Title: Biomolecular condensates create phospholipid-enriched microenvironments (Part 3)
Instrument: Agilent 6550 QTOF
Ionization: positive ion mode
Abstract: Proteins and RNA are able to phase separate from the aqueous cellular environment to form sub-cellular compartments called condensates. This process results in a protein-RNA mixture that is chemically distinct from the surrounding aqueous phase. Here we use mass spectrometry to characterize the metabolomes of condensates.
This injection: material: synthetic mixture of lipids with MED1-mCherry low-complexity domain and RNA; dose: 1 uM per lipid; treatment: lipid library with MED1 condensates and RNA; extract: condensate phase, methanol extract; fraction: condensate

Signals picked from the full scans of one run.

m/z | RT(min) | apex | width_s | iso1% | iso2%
211.092 | 26.89 | 1.7e4 | 8 | - | -
195.132 | 26.89 | 1.7e4 | 8 | - | -
109.095 | 26.89 | 1.5e4 | 8 | - | -
261.215 | 26.89 | 1.4e4 | 8 | - | -
242.170 | 26.89 | 1.2e4 | 8 | - | -
268.222 | 26.89 | 1.1e4 | 8 | - | -
281.243 | 26.89 | 1.0e4 | 8 | - | -
261.103 | 26.90 | 3.3e4 | 8 | - | -
224.122 | 26.90 | 3.3e4 | 8 | - | -
313.187 | 26.90 | 2.7e4 | 8 | - | -
291.260 | 26.90 | 2.6e4 | 8 | - | -
282.273 | 26.90 | 2.2e4 | 8 | - | -
269.241 | 26.90 | 1.9e4 | 8 | - | -
213.179 | 26.90 | 1.9e4 | 8 | - | -
95.080 | 26.90 | 1.8e4 | 8 | - | -
282.238 | 26.90 | 1.5e4 | 8 | - | -
223.118 | 26.90 | 1.5e4 | 8 | - | -
122.091 | 26.90 | 1.2e4 | 8 | - | -
266.177 | 26.90 | 1.1e4 | 8 | - | -
109.059 | 26.90 | 1.1e4 | 8 | - | -
232.149 | 26.90 | 1.0e4 | 8 | - | -
313.140 | 26.90 | 9.9e3 | 7 | - | -
163.076 | 26.92 | 2.3e4 | 62 | - | -
229.089 | 26.92 | 1.2e4 | 62 | - | -
259.198 | 26.95 | 1.7e4 | 9 | - | -
280.164 | 26.95 | 1.6e4 | 62 | - | -
187.097 | 26.97 | 2.3e4 | 62 | - | -
167.071 | 26.97 | 1.0e4 | 6 | - | -
224.129 | 26.98 | 3.2e4 | 62 | - | -
185.154 | 26.98 | 1.4e4 | 62 | - | -
242.176 | 26.98 | 1.4e4 | 62 | - | -
239.199 | 27.02 | 1.4e4 | 62 | - | -
240.167 | 27.02 | 1.4e4 | 62 | - | -
220.143 | 27.05 | 2.7e4 | 62 | - | -
207.175 | 27.05 | 1.9e4 | 62 | - | -
137.097 | 27.05 | 1.1e4 | 40 | - | -
386.255 | 27.05 | 9.7e3 | 33 | - | -
269.175 | 27.10 | 3.9e4 | 62 | - | -
358.224 | 27.10 | 1.5e4 | 62 | - | -
171.102 | 27.12 | 1.9e4 | 62 | - | -
109.102 | 27.12 | 1.6e4 | 62 | - | -
195.175 | 27.12 | 1.4e4 | 62 | - | -
245.190 | 27.12 | 1.3e4 | 62 | - | -
249.147 | 27.12 | 1.3e4 | 62 | - | -
211.206 | 27.12 | 1.1e4 | 27 | - | -
232.156 | 27.12 | 1.0e4 | 16 | - | -
250.113 | 27.12 | 1.0e4 | 31 | - | -
263.237 | 27.13 | 4.6e4 | 62 | - | -
249.222 | 27.13 | 3.7e4 | 62 | - | -
227.160 | 27.13 | 2.9e4 | 62 | - | -
239.128 | 27.13 | 2.4e4 | 6 | - | -
282.280 | 27.13 | 2.4e4 | 62 | - | -
210.194 | 27.13 | 2.2e4 | 62 | - | -
282.245 | 27.13 | 1.5e4 | 62 | - | -
167.107 | 27.13 | 1.4e4 | 62 | - | -
177.057 | 27.13 | 9.7e3 | 8 | - | -
213.113 | 27.15 | 1.7e4 | 62 | - | -
313.147 | 27.15 | 1.1e4 | 53 | - | -
214.091 | 27.17 | 1.8e4 | 62 | - | -
247.227 | 27.17 | 1.5e4 | 62 | - | -
261.186 | 27.17 | 9.7e3 | 8 | - | -
177.128 | 27.18 | 1.3e4 | 62 | - | -
267.232 | 27.18 | 1.1e4 | 62 | - | -
229.180 | 27.18 | 1.0e4 | 62 | - | -
278.264 | 27.18 | 9.3e3 | 8 | - | -
303.269 | 27.18 | 9.3e3 | 8 | - | -
187.073 | 27.22 | 2.0e4 | 62 | - | -
227.129 | 27.22 | 1.4e4 | 62 | - | -
339.222 | 27.22 | 1.1e4 | 19 | - | -
215.129 | 27.25 | 4.1e4 | 62 | - | -
193.123 | 27.25 | 1.7e4 | 62 | - | -
275.165 | 27.25 | 1.3e4 | 62 | - | -
211.170 | 27.25 | 1.2e4 | 62 | - | -
247.170 | 27.25 | 9.3e3 | 25 | - | -
239.128 | 27.27 | 2.5e4 | 19 | - | -
233.116 | 27.27 | 1.0e4 | 33 | - | -
259.198 | 27.30 | 1.9e4 | 73 | - | -
198.158 | 27.30 | 1.3e4 | 62 | - | -
269.209 | 27.30 | 9.8e3 | 8 | - | -
215.164 | 27.30 | 9.8e3 | 21 | - | -
211.099 | 27.33 | 1.8e4 | 62 | - | -
247.206 | 27.33 | 1.4e4 | 62 | - | -
123.081 | 27.33 | 1.4e4 | 62 | - | -
340.216 | 27.33 | 1.3e4 | 62 | - | -
111.081 | 27.33 | 1.1e4 | 36 | - | -
205.160 | 27.35 | 2.3e4 | 62 | - | -
261.186 | 27.35 | 1.1e4 | 23 | - | -
143.081 | 27.35 | 1.1e4 | 44 | - | -
232.155 | 27.35 | 9.9e3 | 24 | - | -
174.077 | 27.40 | 4.0e4 | 62 | - | -
177.057 | 27.40 | 8.7e3 | 11 | - | -
195.103 | 27.41 | 3.3e4 | 62 | - | -
281.249 | 27.41 | 1.0e4 | 53 | - | -
233.191 | 27.43 | 1.6e4 | 62 | - | -
291.231 | 27.43 | 1.4e4 | 11 | - | -
173.089 | 27.43 | 1.3e4 | 62 | - | -
217.122 | 27.43 | 1.2e4 | 62 | - | -
270.176 | 27.43 | 1.2e4 | 62 | - | -
179.144 | 27.43 | 1.2e4 | 62 | - | -
283.267 | 27.46 | 1.2e4 | 24 | - | -
